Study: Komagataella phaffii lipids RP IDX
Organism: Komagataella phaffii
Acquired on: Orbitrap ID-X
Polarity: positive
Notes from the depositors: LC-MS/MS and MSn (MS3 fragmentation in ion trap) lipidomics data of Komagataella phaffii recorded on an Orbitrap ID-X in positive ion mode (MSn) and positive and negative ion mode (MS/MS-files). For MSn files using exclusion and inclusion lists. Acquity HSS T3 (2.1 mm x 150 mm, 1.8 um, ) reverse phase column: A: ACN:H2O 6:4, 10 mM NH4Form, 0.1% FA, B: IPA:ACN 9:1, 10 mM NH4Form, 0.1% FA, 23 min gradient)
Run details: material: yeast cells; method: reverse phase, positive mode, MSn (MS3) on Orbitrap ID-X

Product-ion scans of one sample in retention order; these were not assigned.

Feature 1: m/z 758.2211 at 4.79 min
MAJOR [above 25% of base peak]:
281.0481 340.9850 429.1780 503.1530 573.4980
MINOR [below 25%]:
248.9340 264.9460 299.1330 341.3450 354.9440 358.7650 415.1901 452.4580 494.0980 554.0500 605.7500 655.5230 689.9170 690.7640 711.9551 730.0261 749.7861

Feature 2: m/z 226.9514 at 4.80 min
MAJOR [above 25% of base peak]:
90.9290
MINOR [below 25%]:
82.0740 84.9010 95.1300 100.8520 121.1150 126.0090 143.9080 145.0720 158.9050 181.0051 210.0830

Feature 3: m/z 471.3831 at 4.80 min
MAJOR [above 25% of base peak]:
68.9740 82.9560 125.1131 163.1400 175.0330 283.2581 287.2231 393.3200 411.3361 412.2491
MINOR [below 25%]:
203.0331 207.1040 220.8921 226.9840 229.0990 238.8900 245.1001 341.1680 395.8140 410.9180 413.2690 453.3711

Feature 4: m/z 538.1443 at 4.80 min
MAJOR [above 25% of base peak]:
223.1160 281.0730 298.9630
MINOR [below 25%]:
204.2090 220.8000 222.7811 225.0010 282.2750 297.0571 300.1330 306.3550 344.8291 356.0540 403.1161 415.0460 420.2130 505.0360

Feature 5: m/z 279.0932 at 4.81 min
MAJOR [above 25% of base peak]:
148.9530 194.9670 219.0661 222.9900 233.0200 251.0550
MINOR [below 25%]:
80.8760 109.0770 119.0930 129.1010 159.0630 164.9681 166.9190 201.0730 233.9370 245.8620

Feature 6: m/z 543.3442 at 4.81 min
MAJOR [above 25% of base peak]:
88.9490 104.9511 106.0550 121.0240 175.0700 255.1110 329.3620 372.1550 483.1540 525.6280

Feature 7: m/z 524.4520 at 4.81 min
MAJOR [above 25% of base peak]:
89.1131 507.4131
MINOR [below 25%]:
71.0560 85.0621 97.1320 133.0630 145.1150 177.1770 233.1511 257.1851 269.0850 282.9911 301.2730 357.1831 410.9330 419.2300 429.2970 448.8990 506.0020 507.8381 508.4490 508.8700

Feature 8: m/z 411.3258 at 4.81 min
MAJOR [above 25% of base peak]:
69.0450 83.0800 98.9051 162.9090 172.9280 174.9380 192.9800 200.9510 216.8220 251.1840 257.1611 263.1390 268.9180 283.1280 295.2060 305.2810 335.7770 341.2970 347.9890 365.4420 379.2070 383.2930

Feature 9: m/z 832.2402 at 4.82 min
MAJOR [above 25% of base peak]:
355.0211
MINOR [below 25%]:
248.9670 250.9250 269.0261 281.0140 285.0320 478.7310 489.1040 563.4620 577.0680 627.7881 647.1090 677.9310 697.0020 708.8390 711.3890 763.6770 764.1570 785.6990 801.4191 803.4731 815.4760

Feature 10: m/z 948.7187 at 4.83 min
MAJOR [above 25% of base peak]:
97.1110 117.0280 133.0261 176.9900 265.7920 373.1130 422.8780 439.4770 547.1340 679.3080 790.5980 931.8680
MINOR [below 25%]:
307.1140

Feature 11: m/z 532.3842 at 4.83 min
MAJOR [above 25% of base peak]:
321.2260 515.4150
MINOR [below 25%]:
88.8871 133.1240 166.9850 259.2950 277.1500 283.1790 288.8340 297.1651 299.1920 302.8870 327.7930 372.0130 379.0600 395.8930 403.0510 418.3730 459.4580 497.0191 513.8280

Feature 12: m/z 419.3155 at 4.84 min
MAJOR [above 25% of base peak]:
71.0041 148.9990
MINOR [below 25%]:
90.9071 170.9071 176.7930 227.2600 241.1541 293.1370 343.3370 374.9110

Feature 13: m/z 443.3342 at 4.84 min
MAJOR [above 25% of base peak]:
89.1240 315.1841 427.1461
MINOR [below 25%]:
71.0830 129.0810 133.0680 163.1900 165.1210 177.1180 182.7880 184.9460 194.0640 208.9910 236.9900 239.7791 267.7860 269.1510 277.0100 311.1430 316.1250 325.1480 336.9950

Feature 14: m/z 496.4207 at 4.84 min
MAJOR [above 25% of base peak]:
105.0840 133.0260 283.2480
MINOR [below 25%]:
89.0900 151.1111 177.0110 221.0620 224.9050 230.1420 242.7980 271.0980 282.0311 297.0271 316.8420 322.7880 345.1330 375.2350 408.7780 451.4720 479.3000

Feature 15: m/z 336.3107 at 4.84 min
MAJOR [above 25% of base peak]:
89.0520 151.1070
MINOR [below 25%]:
123.0840 133.0070 152.0170 165.0931 292.0810

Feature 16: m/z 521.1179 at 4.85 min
MAJOR [above 25% of base peak]:
223.0130 225.0670 248.7370 281.0630 298.9940
MINOR [below 25%]:
70.9810 105.1080 121.0130 176.8690 183.9010 242.7380 321.9340 339.1110 340.0800 347.9690 349.8990 367.9970 371.1230 385.2760 410.0370 460.2590 502.9580

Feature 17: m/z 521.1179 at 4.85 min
MAJOR [above 25% of base peak]:
223.0050 281.0670 452.8060 474.6730 504.4060 512.7451
MINOR [below 25%]:
190.9900 206.9690 228.2230 297.1110 298.7440 299.1601 330.8760 339.7970 384.7711 385.0930 426.9471 449.9510 460.7400 475.1810 503.3181 503.9770

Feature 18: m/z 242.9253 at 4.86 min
MAJOR [above 25% of base peak]:
58.9780 69.0170 85.0810 97.0050 98.8840 106.8960 113.1380 113.8680 123.0500 141.1320 157.0971 159.8060 174.9080 177.9440 179.0620 200.8960 201.2460 225.0730 225.8600

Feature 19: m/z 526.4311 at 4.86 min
MAJOR [above 25% of base peak]:
89.1191 133.1771 176.9200 199.1940 243.0740 327.0100 327.3260 328.1470 390.8030 467.3921 505.0191 519.2891
MINOR [below 25%]:
73.0491 89.9640 254.9900 322.9020 333.1681 345.9061 349.8500 422.2250 482.5750 495.4181

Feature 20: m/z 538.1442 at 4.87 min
MAJOR [above 25% of base peak]:
223.0941 280.8791 299.0081
MINOR [below 25%]:
85.0560 133.1280 168.8130 220.9490 225.0230 226.9490 265.8650 281.2410 293.3070 299.9610 301.1770 329.2150 389.8770 401.7570 417.2830 455.5160 504.7670 505.0720 520.4420

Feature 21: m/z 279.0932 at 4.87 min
MAJOR [above 25% of base peak]:
148.9501 201.1050 219.1710 222.9901 251.1141
MINOR [below 25%]:
58.9681 87.0700 90.9880 100.1250 101.0880 119.0100 137.1711 167.1310 172.8680 173.2110 191.1410 194.9560 235.1571 237.1380 250.3170

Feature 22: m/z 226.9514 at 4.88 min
MAJOR [above 25% of base peak]:
90.9764 158.9637
MINOR [below 25%]:
77.9660 80.0911 82.9055 84.9594 125.9860 143.9965 147.0905 147.0973 147.1040 147.1112 147.1178 163.0274 168.8741

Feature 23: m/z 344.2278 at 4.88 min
MAJOR [above 25% of base peak]:
89.1030 133.0590 327.1190
MINOR [below 25%]:
91.0760 177.0880 221.0940 239.2230 241.2690 243.2040 308.9460 311.3160 328.1940

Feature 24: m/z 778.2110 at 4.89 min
MAJOR [above 25% of base peak]:
355.0941 371.0610 429.1211 709.8110 731.6271
MINOR [below 25%]:
267.0020 280.7870 281.1750 414.7721 446.9140 573.6610 574.0500 605.5170 605.8300 641.6680 642.6110 657.5461 710.5450 743.6910 759.6430 760.5330 761.6050

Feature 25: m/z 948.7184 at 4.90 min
MAJOR [above 25% of base peak]:
133.0390
MINOR [below 25%]:
131.1240 341.3180 385.2570 516.6070 679.4870 843.6200 931.4300

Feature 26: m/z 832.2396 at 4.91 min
MAJOR [above 25% of base peak]:
281.0301 355.0270
MINOR [below 25%]:
267.2090 269.0090 326.7360 340.8640 341.1861 415.1051 429.2010 485.4060 577.0161 580.7640 619.1970 680.5671 716.5450 742.9380 764.0911 764.7920 784.4720 786.5290 798.4111 815.5780

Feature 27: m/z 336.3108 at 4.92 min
MAJOR [above 25% of base peak]:
151.0170 318.0911 319.1510
MINOR [below 25%]:
84.8720 89.1110 170.8700 179.9030 220.1000 242.8820 258.9440

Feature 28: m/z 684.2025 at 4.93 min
MAJOR [above 25% of base peak]:
355.0201 359.0100 429.1100
MINOR [below 25%]:
105.1371 121.0301 221.1551 225.1590 298.8820 313.1671 316.8520 341.1890 357.2100 359.6670 389.0921 427.3641 430.2471 480.2780 529.4341 556.1520 571.3621 649.4570 667.4430

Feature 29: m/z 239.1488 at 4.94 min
MAJOR [above 25% of base peak]:
89.0390 133.0330
MINOR [below 25%]:
72.9910 85.0330 120.9820 123.0410 150.9940 171.0370 179.0470 193.1410 197.1290 221.1350

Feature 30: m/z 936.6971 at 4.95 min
MAJOR [above 25% of base peak]:
115.0610 119.1380 135.1290 159.1950 176.8620 205.2170 221.0191 251.0800 291.0800 326.9040 512.6800 793.4440 919.4850

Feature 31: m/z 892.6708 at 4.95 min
MAJOR [above 25% of base peak]:
147.1005 147.1062 147.1130 147.1187 708.3491 892.6699
MINOR [below 25%]:
112.1245 124.9960 133.0856 146.8820 152.1270 168.9195

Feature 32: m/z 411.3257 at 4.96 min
MAJOR [above 25% of base peak]:
68.9751 118.8750 147.1581 174.9650 191.1090 225.2220 249.1160 269.1320 274.9450 275.7950 308.9860 342.9510 355.8630 365.0231 365.4360 366.0820 369.8450 393.2750

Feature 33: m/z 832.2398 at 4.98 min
MAJOR [above 25% of base peak]:
280.9640 355.0330
MINOR [below 25%]:
295.1300 355.8430 369.0331 415.0380 429.0361 503.1280 561.8571 605.3140 628.4700 633.3870 695.7081 710.8050 712.5650 763.8120 764.2480 764.7050 784.7551 785.7921 814.6310 815.4811

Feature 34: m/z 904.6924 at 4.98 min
MAJOR [above 25% of base peak]:
177.0630 887.7720
MINOR [below 25%]:
110.9110 203.8900 293.2510 385.1410 429.4351 441.1370 503.3250 538.9200 561.5780 654.8100 701.1200 770.6830 843.6711

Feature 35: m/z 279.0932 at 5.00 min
MAJOR [above 25% of base peak]:
148.9880 167.0100 201.1041 219.1540 223.1080 251.0550
MINOR [below 25%]:
80.9790 91.0690 100.1220 100.9650 122.9050 164.9280 178.9920 193.8901 194.9190 195.2330 208.9420 222.7610 223.8640 233.0140 250.7410 261.0201

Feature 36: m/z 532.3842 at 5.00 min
MAJOR [above 25% of base peak]:
133.0150 515.3200
MINOR [below 25%]:
89.0620 134.8640 209.1480 233.2050 265.1720 321.0090 321.3210 373.9010 396.8430 401.3480 403.0530 403.3620 428.3350 464.8290 467.8391 491.5651 505.5290 514.9630 515.9500

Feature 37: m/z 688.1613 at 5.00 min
MAJOR [above 25% of base peak]:
467.1860 653.0470
MINOR [below 25%]:
148.8940 165.2020 220.8830 223.1150 240.8930 285.1160 345.2470 356.9920 360.9691 396.8710 414.9860 416.9140 430.9860 463.2970 478.8420 488.9030 493.3770 567.5460 591.6100 637.9100

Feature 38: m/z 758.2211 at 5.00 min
MAJOR [above 25% of base peak]:
280.9680 340.9890 429.1210 503.1410 573.6160
MINOR [below 25%]:
248.9671 264.9860 266.9210 299.1120 325.0180 355.1690 414.9810 430.7370 553.6700 621.7350 681.8090 689.7740 690.8350 711.7770 730.7541 740.4280 741.4670

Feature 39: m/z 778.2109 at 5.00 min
MAJOR [above 25% of base peak]:
266.8000 325.0060 355.0840 370.9260 371.2290 445.0870 641.7320 731.8541
MINOR [below 25%]:
248.9801 281.0580 402.2600 429.0811 505.8750 519.7590 521.2090 590.3940 624.9661 709.9110 732.4650 743.7411 760.5591 761.2521

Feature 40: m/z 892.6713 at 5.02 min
MAJOR [above 25% of base peak]:
133.1370 177.0260 892.6600
MINOR [below 25%]:
161.0190 190.9890 193.0220 225.0660 235.0960 250.8211 265.2750 291.1180 309.1290 327.2200 395.8610 417.1120 421.9360 441.2490 620.4100 749.5601 787.5470 875.5630 875.8820

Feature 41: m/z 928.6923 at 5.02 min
MAJOR [above 25% of base peak]:
344.4200 359.7641 399.9870 724.6470 766.8620
MINOR [below 25%]:
474.1050

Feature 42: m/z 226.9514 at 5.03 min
MAJOR [above 25% of base peak]:
90.9751
MINOR [below 25%]:
82.9611 84.9930 95.0830 107.1090 121.0560 123.0490 125.9331 144.9031 158.8110 184.9150 192.2460 199.1930 209.0250

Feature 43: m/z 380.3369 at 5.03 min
MAJOR [above 25% of base peak]:
195.1820 245.0650
MINOR [below 25%]:
71.0650 89.0941 95.0040 208.9200 226.8281 351.7390 363.2140

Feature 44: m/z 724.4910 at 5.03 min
MAJOR [above 25% of base peak]:
183.9941
MINOR [below 25%]:
85.8670 90.9690 226.7980 249.7620 315.0010 520.4371 685.1410

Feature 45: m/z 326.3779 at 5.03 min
MAJOR [above 25% of base peak]:
326.3750
MINOR [below 25%]:
88.8790 98.9860 121.0520 137.0740 165.0130 183.0691 186.1430 207.9140 220.2310 221.0971 222.2420 245.7630 259.0690 266.9110 277.0340 285.2570

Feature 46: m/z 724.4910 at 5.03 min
MAJOR [above 25% of base peak]:
588.8390 656.7921
MINOR [below 25%]:
264.0170 325.1651 337.2000 362.8231 519.7520 520.4380 520.8311 568.1740 655.3431 657.1330 663.5990 667.4800 674.3200 696.8520 706.5340

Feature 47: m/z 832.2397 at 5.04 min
MAJOR [above 25% of base peak]:
355.1170
MINOR [below 25%]:
269.2390 281.1060 295.3531 340.6870 353.2261 355.7930 369.0800 429.3550 503.9501 577.0640 596.6171 627.8951 695.7380 696.6791 730.4391 763.8050 775.0670 786.4800 813.6530 814.4350 815.5780

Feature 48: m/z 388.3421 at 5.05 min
MAJOR [above 25% of base peak]:
89.0230 129.1090 147.0520 177.1000 259.0960 371.3590
MINOR [below 25%]:
70.9230 87.0450 111.1040 113.0770 133.0240 146.0630 164.8280 170.9940 171.9071 217.7700 226.0580 227.1840 301.2230 345.8371 353.4171 371.0240

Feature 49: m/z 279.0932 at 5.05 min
MAJOR [above 25% of base peak]:
80.9620 87.1220 148.9410 167.0021 195.2000 200.8930 219.0690 223.0880 251.1160
MINOR [below 25%]:
57.9740 123.0150 155.1110 162.8870 177.0460 177.9220 181.0670 194.2160 202.7750 221.2341 234.0861

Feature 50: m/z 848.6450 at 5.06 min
MAJOR [above 25% of base peak]:
705.4790 831.6091
MINOR [below 25%]:
265.0970 329.1130 335.3361 359.1811 373.1481 417.3610 429.2111 492.9370 523.2660 551.5300 576.8430 645.0790 648.9670 706.3360 743.5950 744.3970 744.6980 787.5130 791.7040 832.0530

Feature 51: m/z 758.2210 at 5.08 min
MAJOR [above 25% of base peak]:
280.9791 341.0810 429.0510 503.1071
MINOR [below 25%]:
264.9120 326.9801 355.1060 394.4170 415.1930 481.7070 501.1960 502.6920 522.7480 553.6280 573.6071 605.2580 673.6470 690.2471 690.6730 697.7700 712.0320 741.4560

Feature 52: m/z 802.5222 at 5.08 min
MAJOR [above 25% of base peak]:
184.0591
MINOR [below 25%]:
99.0330 222.0981 242.7920 254.9730 301.1370 352.9940 358.9750 366.1521 411.3000 429.1450 462.8020 535.1840 548.2670 559.1910 561.1650 633.3210 659.3491 699.5500 768.7090 785.7540

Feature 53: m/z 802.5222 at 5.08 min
MAJOR [above 25% of base peak]:
619.4890 659.4300 666.9130 699.6141 734.6851 768.6030 784.6351
MINOR [below 25%]:
530.9271 535.5140 604.5520 633.7640 643.3810 643.7420 646.3911 648.4550 657.4210 678.6430 688.4360 698.7791 734.0120 756.5400 785.8401

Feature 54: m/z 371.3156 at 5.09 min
MAJOR [above 25% of base peak]:
101.0530 111.0361 128.9830 147.0100
MINOR [below 25%]:
71.0960 72.9411 90.9860 98.9310 164.9030 241.1030 268.1720 279.0280 285.2010 286.2241 287.8100 296.9430 311.3420 353.0720 354.1890 355.1260 371.3120

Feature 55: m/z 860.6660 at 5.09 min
MAJOR [above 25% of base peak]:
132.9911 385.6920 843.7500
MINOR [below 25%]:
117.0330 265.0270 288.7050 309.1260 317.1790 327.1120 335.0710 341.3011 370.6830 474.0630 520.5621 588.9570 628.8080 657.2110 799.8210

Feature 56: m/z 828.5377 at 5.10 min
MAJOR [above 25% of base peak]:
683.4360 725.6080
MINOR [below 25%]:
624.8890 644.5100 682.6981 683.0790 683.8030 684.5681 692.8060 711.5751 712.5751 724.3210 728.4800 753.4821 754.3320 754.6670 760.7170 770.5340 782.6470 784.8060 810.4791 811.5260

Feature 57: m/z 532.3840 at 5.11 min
MAJOR [above 25% of base peak]:
133.0880 165.0120 177.0101 208.9770 277.3220 403.3040 515.3040
MINOR [below 25%]:
87.0790 105.0530 120.8931 221.1310 276.9641 286.8410 315.0291 316.8990 321.2290 322.7250 391.6730 396.1220 464.7790 469.5400 473.9640

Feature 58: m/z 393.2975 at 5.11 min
MAJOR [above 25% of base peak]:
133.1330 195.1140
MINOR [below 25%]:
89.0851 90.9180 122.9830 151.1190 171.2090 195.9500 259.0550 260.7601 302.9990 303.3250 324.9560 325.7030 326.8960 377.3031 377.9940

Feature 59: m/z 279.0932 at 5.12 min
MAJOR [above 25% of base peak]:
87.0420 149.0260 195.1891 219.0510 223.0871 251.1441
MINOR [below 25%]:
80.9420 94.9920 109.0430 115.0770 119.0190 123.1240 134.8960 147.1900 163.0690 167.0421 173.0691 177.0100 200.8610 207.1340 233.1520 250.7330

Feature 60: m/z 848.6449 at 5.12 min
MAJOR [above 25% of base peak]:
133.0930 177.1160 273.0470 275.2810 335.2510 371.2130 467.7760 705.5980 831.6400
MINOR [below 25%]:
105.0740 164.8990 207.2490 209.1830 218.0690 236.7350 239.1500 247.2000 280.0650 309.0130 644.5510 644.9601 832.7160
